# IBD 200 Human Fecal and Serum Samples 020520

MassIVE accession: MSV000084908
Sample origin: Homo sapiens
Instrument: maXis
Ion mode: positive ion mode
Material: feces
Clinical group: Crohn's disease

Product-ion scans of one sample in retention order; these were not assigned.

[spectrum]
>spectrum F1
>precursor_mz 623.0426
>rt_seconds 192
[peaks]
  558.0163|30
  541.0081|11
  540.0058|100
  477.9892|37
  475.9923|19
  457.9823|7
  455.9859|20
  415.9752|11
  413.9791|10
  397.2087|9
  393.9705|18
  351.9587|6
  331.9555|7
  289.9437|6

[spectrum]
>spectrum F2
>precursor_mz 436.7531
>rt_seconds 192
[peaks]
  435.1960|7
  418.7315|8
  387.1963|43
  385.2562|28
  370.1718|11
  368.2288|17
  359.2021|8
  343.1729|19
  308.1785|13
  286.1520|11
  269.1260|24
  258.1463|9
  251.1130|7
  237.1381|11
  231.0969|17
  230.1586|10
  229.1553|71
  215.1399|21
  188.0666|7
  171.1115|11
  145.0589|34
  143.1166|35
  121.0617|7
  117.0650|14
  112.0893|11
  87.1003|13
  86.0968|100
  70.0653|14

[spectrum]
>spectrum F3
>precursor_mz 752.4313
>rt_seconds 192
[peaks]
  729.9383|4
  529.2527|4
  528.2512|5
  527.2565|37
  526.2526|100
  508.2310|4
  430.2037|7
  429.1954|18
  383.1670|4
  332.1464|10
  130.0783|4

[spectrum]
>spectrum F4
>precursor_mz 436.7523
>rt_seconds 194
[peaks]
  427.7334|9
  387.1965|63
  385.2564|14
  384.2241|11
  368.2257|16
  341.1797|10
  272.1692|21
  269.1243|26
  258.1810|11
  258.1439|32
  234.1541|13
  232.0937|10
  231.0957|21
  230.1562|20
  229.1516|44
  227.1001|17
  215.1409|10
  213.1219|18
  188.0666|10
  187.0722|11
  185.1659|18
  147.0408|12
  145.0604|20
  143.1180|13
  117.0664|31
  112.0857|14
  86.0957|100
  70.0646|11

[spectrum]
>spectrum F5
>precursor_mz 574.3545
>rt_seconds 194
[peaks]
  455.2810|5
  357.1766|4
  348.1761|7
  330.1696|16
  330.1328|5
  327.2484|5
  326.2434|20
  259.0896|4
  249.1067|8
  232.1141|4
  231.0992|27
  229.1168|50
  228.1793|9
  227.1748|100
  219.0169|4
  215.1352|6
  213.1597|6
  213.0866|4
  201.1218|27
  200.1835|13
  199.1809|78
  129.0662|5
  115.0477|5
  102.0546|4
  86.0960|31
  80.9465|4
  72.0810|4

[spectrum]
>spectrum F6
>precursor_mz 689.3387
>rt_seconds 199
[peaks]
  429.2131|16
  428.2151|100
  411.1965|5
  360.1312|4
  359.1681|19
  331.1592|14
  314.1696|5
  282.1469|4
  262.1210|6

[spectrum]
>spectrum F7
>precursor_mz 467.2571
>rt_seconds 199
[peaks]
  390.1519|11
  389.1503|12
  388.1537|61
  372.1162|3
  231.1115|16
  225.0838|5
  221.1265|8
  219.1328|5
  215.1389|3
  214.0931|10
  213.0911|40
  199.0739|6
  188.1431|5
  187.1437|15
  186.0922|4
  181.0464|4
  177.0844|13
  176.1082|16
  176.0801|100
  169.0717|4
  149.0550|8
  148.0865|20
  148.0500|21
  121.0787|4
  120.0805|17
  101.0694|5
  86.0961|16
  84.0812|5

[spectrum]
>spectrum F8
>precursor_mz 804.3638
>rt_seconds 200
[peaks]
  690.3151|5
  671.3174|5
  608.1363|5
  545.2467|15
  544.2402|32
  543.2449|100
  526.2257|6
  525.2309|5
  444.2658|5
  359.1746|9
  273.1255|6
  234.1268|6
  181.0788|9

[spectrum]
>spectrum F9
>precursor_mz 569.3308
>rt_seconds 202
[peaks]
  555.2833|7
  552.3016|6
  522.2349|5
  486.3045|7
  441.2451|14
  396.2246|19
  338.0801|9
  329.1653|14
  328.1612|69
  311.1370|9
  310.1596|5
  300.1626|7
  273.1743|8
  272.1704|24
  258.1251|5
  244.1282|7
  230.0967|9
  229.0932|100
  215.1381|7
  212.0679|20
  202.0982|5
  201.1037|9
  195.0392|9
  184.0729|8
  173.0924|6
  170.0569|6
  86.0959|13
  72.0801|5

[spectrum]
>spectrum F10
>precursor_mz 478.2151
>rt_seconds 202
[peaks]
  323.2117|2
  215.0960|2
  215.0490|2
  214.0951|13
  213.0910|100
  181.0638|3
  153.0723|3
  152.0581|2
  120.0807|5
  86.0965|6
  70.0662|3

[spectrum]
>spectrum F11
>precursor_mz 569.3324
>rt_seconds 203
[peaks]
  548.1423|6
  535.7865|5
  486.2978|5
  441.2403|17
  396.2225|7
  340.6894|6
  330.1708|6
  329.1636|17
  328.1622|66
  311.1314|14
  300.1623|7
  295.1364|6
  293.1497|6
  272.1742|27
  266.1192|7
  247.1140|7
  245.1149|7
  244.1269|7
  230.0990|7
  229.0930|100
  214.1155|15
  213.1589|8
  212.0647|25
  211.1449|8
  201.0964|8
  195.0418|9
  184.0683|13
  70.0654|8

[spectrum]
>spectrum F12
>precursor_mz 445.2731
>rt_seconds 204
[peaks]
  270.1400|5
  231.1672|15
  215.1021|12
  201.1224|5
  188.1112|7
  187.1076|100
  183.0781|6
  142.0860|11
  136.0739|5
  129.1045|10
  127.0858|10
  119.0503|5
  110.0699|6
  86.0963|39
  72.0803|11

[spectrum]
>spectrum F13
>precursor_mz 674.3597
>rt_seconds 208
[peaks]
  672.3502|4
  671.3505|6
  560.0568|4
  443.2133|6
  415.1800|18
  351.1179|6
  245.1193|7
  231.1165|20
  230.1133|100
  229.1516|9

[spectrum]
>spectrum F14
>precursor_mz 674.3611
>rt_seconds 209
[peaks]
  674.3519|6
  672.3597|6
  672.1975|4
  581.1267|4
  454.2198|5
  444.2076|6
  443.2167|6
  415.2175|5
  415.1786|14
  298.1396|6
  231.1166|20
  230.1131|100
  229.1520|8
  185.1301|5

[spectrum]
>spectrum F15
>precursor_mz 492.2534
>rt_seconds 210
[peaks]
  474.2304|4
  307.1464|8
  306.1457|24
  288.1346|8
  260.1407|10
  245.0887|8
  244.1127|5
  242.1271|4
  206.1002|7
  205.0958|67
  201.1227|5
  189.0746|10
  188.1069|4
  188.0706|100
  187.1069|42
  160.1130|10
  159.1120|92
  146.0616|12
  144.0798|8
  132.0804|5
  130.0664|5
  129.0654|9
  114.0921|11
  87.0563|6
  86.0964|7
  84.0450|6
  74.0603|8
  72.0800|12

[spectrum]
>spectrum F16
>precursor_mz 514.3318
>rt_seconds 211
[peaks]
  329.1475|5
  328.1482|15
  312.1666|7
  311.1545|6
  305.0508|5
  300.1870|6
  245.1153|8
  232.0729|6
  217.1153|14
  197.1277|19
  188.1131|8
  187.1428|11
  187.1073|100
  185.1667|6
  185.1284|9
  157.1347|11
  136.0743|23
  129.1013|6
  86.0960|33
  70.0654|17

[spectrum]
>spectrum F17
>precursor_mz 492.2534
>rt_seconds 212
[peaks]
  316.1310|6
  306.1441|35
  260.1369|8
  217.0958|8
  206.0996|6
  205.0976|49
  201.1193|9
  197.1249|6
  189.0744|12
  188.0702|93
  187.1067|49
  187.0847|11
  171.0923|8
  159.1118|100
  159.0916|26
  146.0624|7
  132.0809|8
  130.0863|6
  130.0620|7
  129.0647|11
  121.0830|5
  120.0830|14
  114.0932|13
  110.0702|10
  86.0959|17
  74.0595|7
  72.0802|9

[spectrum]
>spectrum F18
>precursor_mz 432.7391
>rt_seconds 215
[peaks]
  426.1758|3
  418.2536|4
  372.1984|2
  355.1730|7
  322.1921|2
  268.1622|3
  216.0965|3
  215.1039|8
  201.1229|4
  195.0212|2
  188.1061|12
  187.1074|100
  185.1634|3
  185.0519|2
  171.1082|3
  170.0838|5
  169.0996|10
  159.0841|3
  158.0901|2
  143.0910|2
  142.0841|4
  132.1019|3
  127.0861|8
  120.0821|6
  112.0862|3
  86.0964|5
  72.0813|12
  70.0636|5

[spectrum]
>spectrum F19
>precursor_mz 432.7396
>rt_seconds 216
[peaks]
  418.2486|6
  415.2013|4
  405.1958|4
  377.2303|4
  372.1983|7
  356.1926|3
  325.6908|4
  251.1565|4
  241.1351|6
  216.1324|4
  215.1053|5
  188.1098|8
  187.1065|100
  185.1680|4
  169.0960|8
  160.0789|5
  143.1197|5
  143.0824|4
  142.0853|8
  129.1009|4
  120.0805|21
  88.0390|5
  87.0528|4
  86.0988|8
  72.0802|6

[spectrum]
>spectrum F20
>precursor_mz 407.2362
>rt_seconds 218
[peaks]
  231.1069|5
  214.1560|4
  211.0896|16
  210.0870|100
  196.1456|5
  192.0724|6
  186.0908|4
  183.0559|6
  182.0567|68
  132.1014|5
  129.0996|4
  129.0640|6
  128.1039|5
  121.0868|6
  120.0810|28
  110.0698|4
  86.0965|12
  84.0451|11

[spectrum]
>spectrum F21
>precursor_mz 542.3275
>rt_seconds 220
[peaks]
  536.2546|6
  535.7639|7
  430.3248|4
  342.2354|4
  230.1570|15
  229.1557|100
  201.0874|30
  199.1848|6
  185.1636|8
  183.1511|4
  183.0750|7
  174.0940|6
  173.0950|16
  169.0954|5
  129.1035|4
  86.0962|23
  72.0813|4
  70.0643|4

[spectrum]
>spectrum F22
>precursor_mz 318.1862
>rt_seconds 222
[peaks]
  171.0660|3
  170.0599|34
  160.0961|11
  160.0752|3
  159.0907|88
  158.0980|3
  145.0837|9
  144.0802|49
  143.0714|11
  142.0645|30
  133.0843|9
  132.0804|100
  131.0685|6
  130.0651|32
  118.0638|5
  117.0570|16
  115.0545|9
  113.1061|4
  91.0545|3
  87.0985|3

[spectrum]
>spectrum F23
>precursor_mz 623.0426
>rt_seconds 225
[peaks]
  558.0176|27
  541.0106|11
  540.0052|100
  477.9907|32
  475.9942|21
  455.9852|16
  415.9732|14
  413.9745|11
  393.9728|18
  353.9553|5
  351.9614|5
  331.9529|8
  289.9425|5

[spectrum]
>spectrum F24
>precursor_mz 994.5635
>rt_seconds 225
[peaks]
  994.5486|51
  863.4464|2
  771.3785|3
  770.3859|14
  769.3802|35
  768.3777|100
  768.2964|1
  734.4115|3
  671.3230|4
  637.2874|3
  508.2382|1
  472.2084|1
  421.2870|3
  227.1702|1

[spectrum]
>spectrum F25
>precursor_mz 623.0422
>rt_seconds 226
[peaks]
  558.0167|32
  541.0125|10
  540.0060|100
  477.9893|41
  475.9930|18
  455.9909|18
  415.9713|13
  413.9791|7
  393.9703|15
  353.9544|5
  351.9571|7
  331.9525|10
  289.9437|5
  269.9351|4

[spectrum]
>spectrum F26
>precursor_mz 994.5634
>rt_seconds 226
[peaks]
  827.1782|1
  771.3869|2
  770.3801|10
  769.3810|34
  768.3765|100
  672.3343|2
  671.3210|3
  574.2685|1
  508.2570|1
  173.0815|1

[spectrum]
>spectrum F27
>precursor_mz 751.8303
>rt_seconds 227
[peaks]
  751.8207|14
  743.8120|6
  742.8211|9
  734.3041|5
  645.7852|6
  645.7501|7
  645.2545|10
  644.7523|15
  636.7538|6
  635.7420|12
  595.7328|7
  595.2275|9
  594.7238|12
  594.2275|10
  585.7225|13
  585.2243|17
  492.2209|6
  373.1473|6
  332.1438|13
  317.1855|8
  316.1860|53
  276.1331|12
  246.1142|5
  245.1134|42
  231.1078|5
  216.1470|7
  215.1390|100
  187.1441|28

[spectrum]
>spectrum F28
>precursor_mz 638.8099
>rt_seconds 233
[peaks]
  630.3006|7
  629.8031|10
  610.7922|6
  610.3000|10
  609.7964|17
  609.2925|85
  608.8848|4
  608.7893|100
  600.2872|5
  599.7912|22
  585.7638|5
  585.2703|5
  571.2458|4
  533.7531|4
  530.7218|4
  530.2711|6
  530.2317|16
  491.3517|4
  490.3530|11
  323.1513|4
  295.1059|6
  230.1512|5
  163.0600|4
  147.0647|5
  145.0471|7
  133.0472|4
  129.1037|4
  102.0560|4

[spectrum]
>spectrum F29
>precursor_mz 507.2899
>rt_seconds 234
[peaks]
  474.3000|6
  443.1596|4
  399.0717|5
  283.1074|22
  280.1719|8
  279.1704|20
  249.1248|14
  241.0944|7
  231.1156|11
  229.1190|33
  227.0404|5
  201.1238|31
  166.9285|5
  132.1010|9
  130.0633|5
  121.0855|12
  120.0806|100
  103.0506|10
  102.0555|8
  86.0961|18
  72.0810|19

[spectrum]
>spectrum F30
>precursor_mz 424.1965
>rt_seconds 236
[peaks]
  309.0947|5
  181.1079|13
  180.1025|100
  124.0763|17
  122.0740|6
  120.0799|5
  110.0702|5
